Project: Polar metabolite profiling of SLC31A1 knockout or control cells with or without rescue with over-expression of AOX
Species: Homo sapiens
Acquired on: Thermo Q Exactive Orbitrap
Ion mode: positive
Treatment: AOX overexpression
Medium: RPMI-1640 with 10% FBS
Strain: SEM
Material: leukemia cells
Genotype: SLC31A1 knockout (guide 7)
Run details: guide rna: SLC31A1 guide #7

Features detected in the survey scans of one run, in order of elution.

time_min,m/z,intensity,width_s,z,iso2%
0.99,182.190,1.0e5,58,-,-
1.46,766.557,2.2e5,6,1,-
1.46,385.273,9.5e4,9,-,-
1.46,884.538,8.8e4,9,-,-
1.49,577.517,2.1e5,9,1,-
1.49,943.413,1.8e5,10,1,-
1.49,909.541,1.6e5,11,1,-
1.49,816.571,1.6e5,6,1,-
1.49,959.390,1.1e5,6,-,-
1.49,339.288,1.1e5,8,-,-
1.49,577.365,4.9e4,6,-,-
1.51,887.558,4.2e5,9,1,-
1.51,812.539,3.9e5,9,1,-
1.51,814.554,3.9e5,9,1,-
1.51,880.583,2.9e5,12,1,-
1.51,625.515,1.8e5,10,1,-
1.51,876.553,1.6e5,9,1,-
1.51,603.534,1.6e5,13,-,-
1.51,605.550,1.6e5,15,-,-
1.51,885.542,1.5e5,9,1,-
1.51,930.603,1.3e5,12,-,-
1.51,100.509,1.3e5,9,-,-
1.51,336.325,1.2e5,22,-,-
1.51,932.619,1.1e5,6,1,-
1.51,87.839,1.0e5,7,-,-
1.51,928.587,9.9e4,9,1,-
1.51,810.522,6.8e4,12,-,-
1.51,863.556,6.7e4,6,-,-
1.51,100.621,6.2e4,8,-,-
1.51,599.503,5.0e4,6,-,-
1.54,684.197,3.7e5,10,1,38
1.54,654.329,3.5e5,10,1,-
1.54,674.280,2.8e5,10,1,-
1.54,90.065,2.5e5,4,-,-
1.54,721.502,1.9e5,13,-,-
1.54,869.365,1.8e5,7,-,-
1.54,520.508,1.6e5,10,-,-
1.54,691.307,1.6e5,9,-,-
1.54,536.505,1.3e5,6,-,-
1.54,676.296,1.3e5,10,-,-
1.54,89.953,1.2e5,6,-,-
1.54,695.353,1.2e5,9,-,-
1.54,179.126,1.0e5,61,-,-
1.54,554.173,1.0e5,15,-,-
1.54,672.270,9.3e4,12,-,-
1.54,637.301,9.3e4,7,-,-
1.56,776.547,3.9e5,12,1,-
1.56,882.597,3.2e5,12,1,-
1.56,87.623,3.0e5,7,-,-
1.56,81.505,2.8e5,6,-,-
1.56,722.506,2.7e5,7,-,-
1.56,190.050,2.7e5,19,-,-
1.56,87.397,2.5e5,13,-,-
1.56,758.214,2.2e5,12,1,41
1.56,884.608,2.2e5,7,1,-
1.56,84.396,2.1e5,6,-,-
1.56,92.956,1.3e5,6,-,-
1.56,774.534,1.3e5,19,-,-
1.56,80.502,1.3e5,12,-,-
1.56,690.503,1.2e5,21,-,-
1.56,878.564,9.8e4,9,-,-
1.56,354.336,9.4e4,15,-,-
1.56,865.572,8.3e4,7,-,-
1.56,888.640,7.8e4,12,-,-
1.58,854.562,3.7e5,10,1,-
1.58,716.518,3.6e5,9,1,-
1.58,804.548,3.6e5,15,1,-
1.58,742.534,3.1e5,21,1,-
1.58,822.595,3.0e5,13,1,-
1.58,742.570,2.8e5,24,1,-
1.58,466.174,2.3e5,10,-,-
1.58,824.610,2.1e5,24,-,-
1.58,85.394,1.7e5,13,-,-
1.58,738.539,1.5e5,16,1,-
1.58,778.530,1.5e5,15,1,-
1.58,92.508,1.5e5,7,-,-
1.58,89.618,1.4e5,9,-,-
1.58,82.951,1.4e5,6,-,-
1.58,502.041,1.3e5,24,-,-
1.58,818.565,1.1e5,15,-,-
1.58,449.148,1.1e5,10,-,-
1.58,738.504,1.1e5,6,-,-
1.58,338.341,1.0e5,25,-,-
1.58,92.844,9.3e4,12,-,-
1.58,82.727,8.5e4,19,-,-
1.58,714.538,8.1e4,7,-,-
1.58,85.505,7.5e4,25,-,-
1.61,86.951,4.1e5,13,-,-
1.61,690.536,3.7e5,16,1,-
1.61,84.396,3.3e5,12,-,-
1.61,87.175,3.3e5,7,-,-
1.61,90.177,3.0e5,9,-,-
1.61,421.317,2.8e5,7,-,-
1.61,89.953,2.7e5,12,-,-
1.61,693.556,2.7e5,19,-,-
1.61,329.004,2.4e5,15,-,-
1.61,820.579,2.2e5,7,1,-
1.61,87.734,2.2e5,9,-,-
1.61,864.637,2.2e5,33,1,-
1.61,81.392,2.1e5,21,-,-
